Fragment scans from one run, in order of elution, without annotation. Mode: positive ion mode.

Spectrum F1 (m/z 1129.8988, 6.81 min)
over 40%: 359.296
10 to 40%: 360.299	341.286
up to 10%: 323.275	342.289	361.303	195.140	249.187	209.155	149.134	263.203	177.165	223.171	163.150	169.124	245.228

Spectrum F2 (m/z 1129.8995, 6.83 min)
over 40%: 359.296
10 to 40%: 360.299	341.286
up to 10%: 323.275	361.303	342.289	195.140	149.134	249.187	263.202	169.124	245.228	223.171	177.166	209.155	163.150	191.181

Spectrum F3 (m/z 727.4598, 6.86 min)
over 40%: 727.460
up to 10%: 725.451

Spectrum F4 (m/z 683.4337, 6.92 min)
over 40%: 683.434

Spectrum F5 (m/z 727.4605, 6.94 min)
over 40%: 727.461
up to 10%: 727.303

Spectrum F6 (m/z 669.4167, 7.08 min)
over 40%: 669.417	667.404

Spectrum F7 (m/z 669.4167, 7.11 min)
over 40%: 669.418	667.402

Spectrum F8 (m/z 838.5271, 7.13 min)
over 40%: 838.527
up to 10%: 133.086	89.061	278.222	694.479	713.443	836.501	692.465	177.117	234.195	134.089	233.193	835.427	693.474

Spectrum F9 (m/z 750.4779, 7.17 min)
over 40%: 750.476
up to 10%: 343.225	625.397	133.087	177.112	277.213	626.398	321.243	605.417	747.394	603.344

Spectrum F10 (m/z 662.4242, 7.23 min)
over 40%: 662.424
up to 10%: 537.341	538.344	133.087	517.357	277.214	321.239	149.100	165.089	278.223	539.352	535.326

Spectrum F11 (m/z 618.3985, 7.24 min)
over 40%: 618.399
10 to 40%: 540.006	493.314
up to 10%: 477.990	558.018	475.996	455.990	494.318	393.975	331.955	413.976	415.972	541.010	457.981	289.945	329.963	351.955	373.968	478.995	247.932	290.928	353.959

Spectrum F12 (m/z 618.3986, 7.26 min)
over 40%: 618.398	540.008
10 to 40%: 493.316	477.992	558.017	393.971
up to 10%: 475.995	413.980	455.988	415.972	494.318	541.008	351.964	331.956	457.989	311.945	291.946	478.988	290.929	309.951	289.944	352.945

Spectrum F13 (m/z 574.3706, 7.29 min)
over 40%: 574.372
10 to 40%: 449.287
up to 10%: 450.294	451.297	133.085	129.103	121.066	277.219	572.339	449.233

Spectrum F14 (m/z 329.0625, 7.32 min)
over 40%: 329.062
up to 10%: 293.084	140.050	253.065	294.094	116.062	151.033	247.019	115.056	218.096	141.057	149.017	157.091	176.027	151.008	241.034	252.056

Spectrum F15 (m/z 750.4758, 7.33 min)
over 40%: 750.478
up to 10%: 605.396	625.386	606.402	133.089	277.221	189.034	89.061	177.117	471.347

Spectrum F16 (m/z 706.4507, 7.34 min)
over 40%: 706.450
up to 10%: 581.367	133.087	582.373	428.780	233.191	691.463

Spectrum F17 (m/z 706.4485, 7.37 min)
over 40%: 706.452
10 to 40%: 133.086	277.219
up to 10%: 317.209	177.113	667.391	449.140

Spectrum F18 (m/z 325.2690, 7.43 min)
over 40%: 325.269
10 to 40%: 176.029	141.058	149.017
up to 10%: 114.026	140.052	217.057	168.060	293.089	116.062	194.039	115.034	288.035

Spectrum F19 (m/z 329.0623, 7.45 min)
over 40%: 329.063
10 to 40%: 176.028	141.059	149.017	140.050
up to 10%: 217.055	178.024	151.014	293.086	116.063	168.060	194.039	150.020	219.052	115.055	252.061	294.093	196.039	142.062	212.040	327.271	169.059

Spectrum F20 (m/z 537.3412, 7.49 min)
over 40%: 537.339
10 to 40%: 267.164	303.185	285.177	535.361
up to 10%: 286.176	534.382	268.167	481.368	497.276	273.184

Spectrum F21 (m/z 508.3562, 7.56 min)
over 40%: 505.352	159.118	506.354	142.028	506.318
10 to 40%: 506.815
up to 10%: 171.064	156.077	186.086	173.131	367.333	488.315	160.119	95.051	133.088	215.092

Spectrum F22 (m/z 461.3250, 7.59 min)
over 40%: 461.324
10 to 40%: 405.259	223.066	299.063	225.044	155.070
up to 10%: 281.050	142.062	165.092	300.065	112.050	285.014	127.038	171.062	375.213	376.219	267.003

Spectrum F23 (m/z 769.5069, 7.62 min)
over 40%: 769.506
up to 10%: 194.121	766.539	509.507	508.511

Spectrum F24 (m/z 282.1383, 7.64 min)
over 40%: 222.116	252.127	215.107
10 to 40%: 207.093	231.122	214.100	223.122	229.124	221.109	208.101	209.110	201.094
up to 10%: 200.084	226.098	233.110	243.122	206.089	216.120	187.083	228.095	194.088	168.080

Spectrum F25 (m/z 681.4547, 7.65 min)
over 40%: 681.455
up to 10%: 679.419	620.395	678.414

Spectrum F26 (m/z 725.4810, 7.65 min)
over 40%: 725.480
up to 10%: 194.116	537.505	133.088	722.507	491.659	723.515	195.121

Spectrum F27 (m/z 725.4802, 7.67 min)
over 40%: 725.481
up to 10%: 722.518

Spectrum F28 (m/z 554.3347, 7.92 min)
over 40%: 185.992	124.939	554.334
10 to 40%: 167.983
up to 10%: 142.950	171.117	184.080

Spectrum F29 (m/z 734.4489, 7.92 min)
over 40%: 734.449
up to 10%: 133.088	555.336	554.353	89.062	185.993	520.269	144.079

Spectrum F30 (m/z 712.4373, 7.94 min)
over 40%: 712.438
up to 10%: 84.080	603.553	130.088	129.105	147.112	177.111	696.598	695.582	554.340	221.140	89.061	133.086

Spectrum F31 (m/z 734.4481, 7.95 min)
over 40%: 308.092	179.051	165.093	734.453
10 to 40%: 233.061
up to 10%: 162.022	166.097	234.063	309.094	554.334	310.091	669.422

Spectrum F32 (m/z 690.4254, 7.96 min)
over 40%: 690.424
up to 10%: 552.538	133.087	89.062	555.336	177.117	687.404	553.539	688.404	550.509	554.337

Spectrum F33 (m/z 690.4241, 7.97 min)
over 40%: 690.422
up to 10%: 552.534	554.333	133.086	89.061	131.071	326.307	87.046	185.998

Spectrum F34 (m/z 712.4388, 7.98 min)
over 40%: 712.434	129.102	695.595	130.088	84.083
10 to 40%: 696.599	147.114	604.562	709.460	704.528

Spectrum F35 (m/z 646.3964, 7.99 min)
over 40%: 646.398
up to 10%: 133.087	369.347	89.061	644.011	155.072

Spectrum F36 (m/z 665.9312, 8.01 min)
over 40%: 522.523
10 to 40%: 662.429	456.304	133.087	663.519	523.532	277.217	259.908

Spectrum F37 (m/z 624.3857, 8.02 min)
over 40%: 622.029
10 to 40%: 540.006
up to 10%: 624.385	477.991	558.017	393.973	475.996	455.990

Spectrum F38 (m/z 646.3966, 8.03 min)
over 40%: 646.398
up to 10%: 237.934	370.367	235.921	133.088

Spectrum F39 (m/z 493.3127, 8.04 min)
over 40%: 493.313
10 to 40%: 165.092
up to 10%: 322.348	491.295	323.347

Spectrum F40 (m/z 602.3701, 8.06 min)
over 40%: 602.372
up to 10%: 485.365	140.070	345.243	133.087	89.059	299.142

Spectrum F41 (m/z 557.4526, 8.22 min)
over 40%: 301.213
10 to 40%: 302.216
up to 10%: 355.071	223.066	356.070	299.065	281.054	185.991

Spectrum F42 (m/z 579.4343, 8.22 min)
over 40%: 301.212	164.010
10 to 40%: 302.217	120.967	374.290	577.385	535.366	509.324	355.263	519.270
up to 10%: 95.086

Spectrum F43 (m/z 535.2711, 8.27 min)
over 40%: 535.271
10 to 40%: 120.968	164.010	507.275
up to 10%: 435.258	447.216	508.276	355.073	142.028	436.258	506.232	437.260	449.240	463.286	434.255	433.204	509.293	473.239

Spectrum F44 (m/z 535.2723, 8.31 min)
over 40%: 535.271	164.008	120.967
10 to 40%: 142.029	507.280
up to 10%: 463.289	282.275	448.219	266.999	355.072	435.254

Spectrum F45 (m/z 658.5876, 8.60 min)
over 40%: 522.524	282.293	240.272	597.447
10 to 40%: 387.300	359.297	241.274	656.429	598.460	283.298	318.220	327.285	523.531
up to 10%: 341.288	599.445	655.584	522.459	619.429	245.230	241.198	177.166	388.312

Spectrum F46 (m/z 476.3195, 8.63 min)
over 40%: 458.308
10 to 40%: 459.312	194.028
up to 10%: 363.172	460.307	307.108	184.892	251.045

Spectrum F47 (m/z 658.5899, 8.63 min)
over 40%: 522.525	282.293
10 to 40%: 597.450	656.434	387.301	240.270	359.291	318.217	598.449	283.297
up to 10%: 523.534	620.445	619.421	388.299	655.593	261.149	251.100	655.421	135.118	327.275	579.443	599.468

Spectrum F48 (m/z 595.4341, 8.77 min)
over 40%: 595.433	316.202
10 to 40%: 308.266	307.263	317.206
up to 10%: 593.417	579.552	318.216	246.133	273.150	166.098	259.130	580.556	205.122	345.280	309.269	320.230	123.117	115.088	189.125	247.134	579.436

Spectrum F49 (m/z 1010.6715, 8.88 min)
over 40%: 1010.672
up to 10%: 666.639	685.652	667.655	739.388

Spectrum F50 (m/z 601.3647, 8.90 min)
over 40%: 601.365
up to 10%: 598.451	599.468	598.899	598.559	165.092	164.007	277.212	598.404	149.136	163.112

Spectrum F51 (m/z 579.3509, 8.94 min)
over 40%: 579.351
up to 10%: 558.453	95.088	209.193	213.165	125.096	277.220	559.458	390.342

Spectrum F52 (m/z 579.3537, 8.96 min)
over 40%: 579.352
10 to 40%: 559.469	541.464	107.091	202.170	155.083	558.458

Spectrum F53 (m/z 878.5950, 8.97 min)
over 40%: 878.597
up to 10%: 254.212	255.216	599.432	387.282	820.666	876.593	875.561	536.502	299.243

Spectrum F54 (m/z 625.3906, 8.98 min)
over 40%: 622.028
10 to 40%: 623.032	540.007
up to 10%: 625.394	477.990	558.014	393.971	475.996	455.991

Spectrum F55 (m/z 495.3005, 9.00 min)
over 40%: 495.300
10 to 40%: 493.314
up to 10%: 492.368	184.894

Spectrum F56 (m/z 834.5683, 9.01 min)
over 40%: 834.570
up to 10%: 664.528	283.026	663.533	574.526	255.218	361.243	254.215	831.569	832.537	495.290	575.517

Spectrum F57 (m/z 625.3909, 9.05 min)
over 40%: 622.028
10 to 40%: 623.032	540.005
up to 10%: 625.392	477.990	475.995	558.016	393.972	455.989	541.009

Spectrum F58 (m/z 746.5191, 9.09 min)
over 40%: 746.518
up to 10%: 164.923	369.347	142.938	493.312	166.923

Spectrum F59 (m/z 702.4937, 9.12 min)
over 40%: 702.492
up to 10%: 164.923	560.503	222.880	699.453	700.555	165.097	682.640	431.280	682.580	658.475

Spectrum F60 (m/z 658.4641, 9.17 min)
over 40%: 658.465
up to 10%: 405.266	619.438	164.921	406.273	408.279	255.220	561.526

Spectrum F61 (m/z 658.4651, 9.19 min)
over 40%: 658.466
10 to 40%: 401.302
up to 10%: 621.452	655.482	619.430	560.500	522.521	402.306	405.260	120.971	184.894

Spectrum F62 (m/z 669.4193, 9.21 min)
over 40%: 669.417
10 to 40%: 653.504
up to 10%: 654.516	146.914	494.500	667.423	402.295

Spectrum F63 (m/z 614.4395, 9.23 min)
over 40%: 614.440
10 to 40%: 611.465
up to 10%: 612.404	612.463	224.064	93.070	319.236	223.064	611.541

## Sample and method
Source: Homo sapiens
Instrument: maXis
Preparation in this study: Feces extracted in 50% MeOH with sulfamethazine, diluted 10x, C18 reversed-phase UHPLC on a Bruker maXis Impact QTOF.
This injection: method: C18 RP-UHPLC, Bruker maXis Impact; treatment: no buffer; extract: 50% methanol; material: feces; clinical group: HIV infection with opioid and methamphetamine addiction
Study: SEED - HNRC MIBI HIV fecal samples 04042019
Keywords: CMI, SEED, HIV, fecal, Human
MassIVE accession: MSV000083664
